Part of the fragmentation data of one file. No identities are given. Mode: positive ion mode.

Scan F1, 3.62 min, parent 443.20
# mz, rel_int
91.11, 0.67
94.72, 0.72
154.80, 0.72
206.06, 1.00
220.01, 0.97
283.49, 0.71
391.31, 0.86

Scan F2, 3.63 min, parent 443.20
# mz, rel_int
53.24, 0.73
53.93, 0.54
54.20, 0.62
58.98, 1.00
60.11, 0.63
115.36, 0.69
167.10, 0.80
220.02, 0.79
294.45, 0.78

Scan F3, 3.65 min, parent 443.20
# mz, rel_int
73.47, 0.08
91.44, 0.08
97.63, 0.09
100.53, 0.10
134.36, 0.10
152.37, 0.10
160.24, 0.10
166.43, 0.09
195.10, 0.09
206.05, 0.09
215.61, 0.57
219.06, 0.10
271.82, 0.12
289.39, 0.10
443.20, 1.00

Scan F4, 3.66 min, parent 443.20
# mz, rel_int
64.63, 0.62
67.80, 0.60
74.31, 0.58
77.64, 0.70
87.90, 0.74
88.53, 0.63
89.19, 0.62
107.67, 0.63
215.61, 0.71
258.96, 0.66
286.52, 0.79
424.12, 0.82
443.20, 1.00

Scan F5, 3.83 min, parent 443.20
# mz, rel_int
68.01, 0.14
73.47, 0.18
78.34, 0.16
83.03, 0.18
85.06, 0.17
102.04, 0.17
163.04, 0.18
169.03, 0.15
205.05, 0.40
206.06, 0.74
215.61, 1.00
264.13, 0.22
276.77, 0.17
304.26, 0.21
438.91, 0.17
443.20, 0.92

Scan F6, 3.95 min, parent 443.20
# mz, rel_int
65.08, 0.57
90.97, 0.50
104.33, 0.56
111.79, 0.58
161.61, 0.51
165.68, 0.54
231.06, 1.00
398.41, 0.57

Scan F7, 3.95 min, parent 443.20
# mz, rel_int
64.39, 0.02
170.07, 0.26
203.07, 0.08
215.61, 0.11
231.06, 1.00
245.08, 0.09
246.09, 0.35
247.09, 0.07
443.21, 0.07

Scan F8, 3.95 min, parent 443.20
# mz, rel_int
170.07, 0.07
203.07, 0.03
231.06, 1.00
231.09, 0.02

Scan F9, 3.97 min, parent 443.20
# mz, rel_int
150.03, 0.02
170.07, 0.27
203.07, 0.09
215.59, 0.03
215.62, 0.03
231.06, 1.00
245.08, 0.11
246.09, 0.32
247.09, 0.05
443.21, 0.06

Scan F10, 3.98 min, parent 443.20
# mz, rel_int
163.04, 0.02
170.07, 0.08
203.07, 0.04
231.06, 1.00

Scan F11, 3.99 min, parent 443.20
# mz, rel_int
170.07, 0.27
203.07, 0.07
215.61, 0.07
231.06, 1.00
231.09, 0.03
245.08, 0.08
246.09, 0.33
247.09, 0.03
443.21, 0.02

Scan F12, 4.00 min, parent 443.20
# mz, rel_int
66.15, 0.03
66.45, 0.04
69.36, 0.03
102.90, 0.04
110.51, 0.03
111.18, 0.03
220.01, 0.04
221.51, 0.04
222.99, 0.03
231.06, 1.00
239.35, 0.03
246.09, 0.05
304.25, 0.04

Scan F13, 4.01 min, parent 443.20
# mz, rel_int
50.02, 0.03
50.93, 0.03
65.56, 0.03
66.36, 0.03
69.19, 0.03
167.55, 0.03
170.07, 0.20
215.60, 0.08
215.62, 0.06
231.06, 1.00
241.44, 0.03
245.08, 0.04
246.09, 0.25
304.25, 0.04
412.33, 0.04
443.20, 0.07

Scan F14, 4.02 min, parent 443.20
# mz, rel_int
52.68, 0.09
100.94, 0.10
125.94, 0.09
137.21, 0.10
170.07, 0.32
215.61, 0.57
231.06, 1.00
246.09, 0.43
390.40, 0.10

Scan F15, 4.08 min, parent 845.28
# mz, rel_int
169.05, 0.03
304.24, 0.03
304.27, 0.04
315.10, 1.00
390.11, 0.08
391.11, 0.19
538.55, 0.02
553.17, 0.09
683.23, 0.04

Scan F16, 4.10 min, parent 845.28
# mz, rel_int
75.82, 0.51
86.05, 0.53
112.35, 0.49
116.57, 0.57
149.03, 0.56
220.02, 0.62
301.10, 0.57
315.10, 1.00
473.27, 0.59

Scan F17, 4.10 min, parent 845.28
# mz, rel_int
87.34, 0.32
160.26, 0.31
215.61, 1.00
215.64, 0.62
227.38, 0.31
247.18, 0.35
269.79, 0.37
304.25, 0.35
453.43, 0.37
505.50, 0.34

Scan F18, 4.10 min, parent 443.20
# mz, rel_int
65.27, 0.43
67.61, 0.47
76.21, 0.51
118.54, 0.44
138.44, 0.50
154.89, 0.49
205.85, 0.52
220.02, 1.00
253.56, 0.46
274.76, 0.50

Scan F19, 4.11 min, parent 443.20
# mz, rel_int
52.80, 0.09
58.49, 0.08
65.31, 0.08
65.55, 0.07
105.80, 0.08
118.28, 0.08
144.52, 0.08
170.07, 0.11
220.02, 0.13
231.06, 1.00
246.09, 0.19
304.34, 0.08
443.20, 0.16

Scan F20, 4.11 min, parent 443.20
# mz, rel_int
60.18, 0.10
69.12, 0.08
73.25, 0.10
111.22, 0.10
113.50, 0.10
231.06, 1.00
253.27, 0.09
363.78, 0.09
372.04, 0.12

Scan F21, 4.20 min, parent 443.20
# mz, rel_int
200.16, 0.71
220.00, 1.00

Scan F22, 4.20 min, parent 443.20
# mz, rel_int
57.33, 0.07
66.39, 0.08
152.89, 0.09
170.07, 0.18
209.57, 0.09
220.01, 0.15
231.06, 1.00
246.09, 0.20
384.26, 0.09
443.20, 0.11

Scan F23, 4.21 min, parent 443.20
# mz, rel_int
84.41, 0.09
107.37, 0.11
110.91, 0.10
117.44, 0.09
136.54, 0.09
215.59, 0.10
231.06, 1.00

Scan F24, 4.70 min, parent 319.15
# mz, rel_int
51.00, 0.86
109.52, 1.00

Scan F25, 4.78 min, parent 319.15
# mz, rel_int
55.47, 0.86
65.27, 0.74
66.23, 0.83
70.07, 0.91
71.47, 0.82
77.35, 1.00
79.47, 0.79
85.87, 0.81
216.47, 0.84
220.01, 0.94
251.65, 0.92
263.97, 1.00

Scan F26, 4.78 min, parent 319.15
# mz, rel_int
50.95, 0.05
51.22, 0.05
56.72, 0.06
56.82, 0.06
57.54, 0.05
61.65, 0.05
82.16, 0.05
100.69, 0.06
111.62, 0.04
143.40, 0.05
216.91, 0.24
319.15, 1.00

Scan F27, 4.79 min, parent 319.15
# mz, rel_int
165.13, 0.96
165.95, 1.00

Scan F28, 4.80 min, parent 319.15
# mz, rel_int
63.72, 0.06
67.30, 0.06
132.56, 0.07
155.15, 0.06
216.91, 0.27
253.48, 0.07
319.15, 1.00

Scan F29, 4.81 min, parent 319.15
# mz, rel_int
59.98, 0.69
64.85, 0.74
79.68, 0.77
84.96, 0.83
90.20, 0.86
97.22, 0.84
130.53, 1.00
157.39, 0.85
220.01, 0.92

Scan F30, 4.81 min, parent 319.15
# mz, rel_int
52.24, 0.98
76.22, 0.95
82.55, 0.99
100.22, 1.00
135.69, 0.99
155.82, 0.92
220.00, 0.99

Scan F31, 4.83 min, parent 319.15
# mz, rel_int
50.92, 0.78
66.31, 0.84
157.49, 0.88
180.61, 0.83
188.90, 1.00
208.28, 0.88
219.99, 0.87
220.01, 0.94
269.14, 0.88

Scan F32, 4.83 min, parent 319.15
# mz, rel_int
56.67, 0.06
56.71, 0.05
64.76, 0.06
75.87, 0.06
148.36, 0.06
191.89, 0.07
216.92, 0.13
304.26, 0.08
319.15, 1.00

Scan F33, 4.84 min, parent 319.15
# mz, rel_int
109.97, 0.59
220.00, 1.00
237.33, 0.77

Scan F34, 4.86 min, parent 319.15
# mz, rel_int
53.13, 0.20
57.29, 0.21
61.89, 0.19
78.30, 0.19
99.27, 0.22
141.44, 0.21
190.78, 0.24
220.00, 0.27
319.15, 1.00

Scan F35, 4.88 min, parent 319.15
# mz, rel_int
58.22, 0.48
81.63, 0.48
90.10, 0.54
114.11, 0.49
124.93, 0.45
132.82, 0.47
146.10, 0.46
205.65, 0.44
220.00, 1.00
220.87, 0.49

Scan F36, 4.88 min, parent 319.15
# mz, rel_int
73.87, 0.02
107.73, 0.02
159.63, 0.03
178.70, 0.02
190.14, 0.02
216.91, 0.09
319.15, 1.00

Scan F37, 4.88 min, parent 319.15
# mz, rel_int
52.33, 0.99
58.75, 0.94
296.11, 1.00

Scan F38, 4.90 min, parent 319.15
# mz, rel_int
54.97, 0.75
109.51, 0.74
140.30, 0.74
149.44, 0.68
187.94, 0.75
220.00, 1.00

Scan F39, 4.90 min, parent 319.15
# mz, rel_int
53.73, 0.05
54.44, 0.05
62.84, 0.05
69.74, 0.05
78.26, 0.05
95.86, 0.05
216.90, 0.07
216.92, 0.12
224.25, 0.05
306.98, 0.05
319.15, 1.00

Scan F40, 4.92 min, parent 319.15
# mz, rel_int
57.28, 0.14
60.54, 0.15
60.64, 0.15
68.94, 0.14
96.72, 0.15
173.28, 0.16
216.91, 0.67
304.25, 0.15
319.15, 1.00
